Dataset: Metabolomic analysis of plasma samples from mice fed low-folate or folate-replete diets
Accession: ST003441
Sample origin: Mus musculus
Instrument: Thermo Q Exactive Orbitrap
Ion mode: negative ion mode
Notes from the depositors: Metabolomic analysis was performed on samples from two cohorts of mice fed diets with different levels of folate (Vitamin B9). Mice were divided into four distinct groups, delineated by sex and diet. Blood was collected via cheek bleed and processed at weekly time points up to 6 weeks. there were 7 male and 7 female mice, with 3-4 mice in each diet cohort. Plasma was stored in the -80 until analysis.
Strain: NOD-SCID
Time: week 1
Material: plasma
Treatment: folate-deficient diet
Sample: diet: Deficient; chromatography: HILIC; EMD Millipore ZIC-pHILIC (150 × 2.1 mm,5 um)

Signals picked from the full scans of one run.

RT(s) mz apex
520 275.054 1.8e5
520 233.925 1.7e5
520 362.957 1.3e5
520 320.093 1.1e5
520 292.892 9.8e4
520 197.958 9.2e4
520 259.921 9.1e4
520 212.929 9.0e4
520 990.578 7.8e4
520 986.356 6.0e4
520 463.985 5.1e4
520 159.845 4.8e4
520 398.982 4.6e4
520 162.843 3.3e4
521 438.985 2.9e5
521 549.057 1.5e5
521 986.804 1.3e5
521 364.890 1.2e5
521 396.985 1.2e5
521 71.014 1.1e5
521 247.061 1.1e5
521 986.913 1.1e5
521 464.981 9.7e4
521 437.989 9.2e4
521 342.132 8.4e4
521 268.801 8.0e4
521 306.013 7.4e4
521 148.864 7.0e4
521 289.909 7.0e4
521 990.912 6.9e4
521 300.121 5.8e4
521 368.994 5.8e4
521 252.942 5.3e4
521 446.971 5.3e4
521 219.809 4.5e4
521 469.087 4.2e4
521 891.721 3.6e4
522 146.867 2.2e5
522 108.902 9.4e4
522 387.004 8.5e4
522 346.892 8.1e4
522 285.062 5.8e4
522 290.906 4.9e4
522 817.540 4.4e4
522 164.840 4.2e4
523 189.089 2.1e5
523 284.126 9.1e4
523 406.903 8.6e4
523 223.009 6.8e4
523 134.884 6.1e4
523 161.843 5.3e4
523 421.931 5.1e4
523 737.540 3.7e4
524 290.089 1.9e5
524 986.579 1.5e5
524 265.020 1.3e5
524 986.467 1.1e5
524 285.115 9.4e4
524 326.066 8.9e4
524 236.078 6.1e4
524 110.025 4.3e4
525 470.083 3.3e5
525 403.083 2.2e5
525 144.870 1.9e5
525 96.922 1.9e5
525 160.062 1.6e5
525 285.027 1.3e5
525 116.035 1.1e5
525 277.051 6.7e4
525 548.060 6.5e4
525 110.899 6.2e4
525 550.059 4.2e4
525 152.036 4.1e4
525 447.032 3.9e4
527 506.060 2.7e5
527 250.094 1.9e5
527 233.044 1.8e5
527 794.551 1.0e5
527 385.976 8.8e4
527 150.887 8.2e4
527 402.087 7.5e4
527 102.020 6.5e4
527 241.029 6.3e4
527 297.244 5.6e4
527 148.991 5.2e4
527 235.041 4.3e4
527 321.083 3.5e4
528 217.019 2.9e5
528 117.020 2.3e5
528 275.000 1.3e5
528 987.023 1.2e5
528 405.080 1.0e5
528 103.040 1.0e5
528 216.944 1.0e5
528 822.570 9.4e4
528 217.114 8.0e4
528 816.536 6.8e4
528 269.212 6.4e4
528 427.061 6.4e4
528 202.073 5.8e4
528 199.098 3.5e4
529 217.021 2.7e5
529 379.070 2.4e5
529 425.065 2.3e5
529 792.538 1.8e5
529 99.009 1.6e5
529 105.019 1.5e5
529 142.051 1.5e5
529 217.015 1.4e5
529 88.004 1.2e5
529 176.826 1.2e5
529 213.972 1.0e5
529 304.017 8.4e4
529 164.836 7.1e4
529 483.023 6.9e4
529 106.041 4.6e4
529 86.025 4.3e4
530 191.020 4.0e5
530 162.839 3.0e5
530 160.842 2.9e5
530 258.983 2.9e5
530 260.981 2.7e5
530 173.829 2.0e5
530 215.017 1.5e5
530 157.051 1.4e5
530 211.974 9.3e4
530 135.895 8.8e4
530 378.074 8.4e4
530 185.013 8.1e4
530 216.947 7.7e4
530 187.098 7.6e4
530 185.082 7.5e4
530 83.014 5.7e4
530 424.069 4.9e4
530 468.154 4.3e4
530 122.086 3.3e4
531 138.860 2.4e5
531 305.104 1.3e5
531 159.067 1.1e5
531 157.087 8.7e4
531 82.954 6.8e4
531 214.811 6.7e4
531 120.070 6.6e4
531 189.077 6.4e4
531 218.807 5.4e4
531 166.051 5.1e4
531 83.025 4.7e4
532 306.101 3.8e5
532 130.088 2.7e5
532 136.892 1.5e5
532 347.076 9.8e4
532 350.032 9.0e4
532 137.025 7.9e4
532 155.072 6.9e4
532 201.802 6.1e4
532 427.127 5.7e4
532 280.236 5.5e4
532 393.102 4.7e4
534 78.959 8.1e4
534 311.112 7.2e4
534 342.112 6.8e4
534 193.816 5.2e4
534 352.029 5.0e4
535 212.021 1.8e5
535 322.083 1.7e5
535 177.041 1.4e5
535 74.025 1.4e5
535 83.014 1.2e5
535 554.213 1.2e5
535 807.108 1.1e5
535 136.052 9.3e4
535 176.010 8.0e4
535 214.019 6.8e4
535 481.101 6.0e4
535 144.046 5.3e4
535 154.011 4.9e4
535 100.041 4.1e4
536 199.805 2.5e5
536 110.072 1.1e5
536 103.999 1.0e5
536 221.033 7.7e4
536 680.248 6.8e4
536 261.150 6.2e4
536 192.989 5.3e4
536 72.009 4.1e4
537 298.115 3.4e5
537 328.117 3.2e5
537 162.070 3.1e5
537 125.900 3.0e5
537 226.049 2.9e5
537 316.117 1.9e5
537 155.060 1.7e5
537 411.166 1.4e5
537 112.052 1.3e5
537 97.030 8.1e4
537 445.124 7.5e4
537 346.128 6.8e4
537 271.103 6.5e4
537 303.125 6.0e4
537 170.119 3.9e4
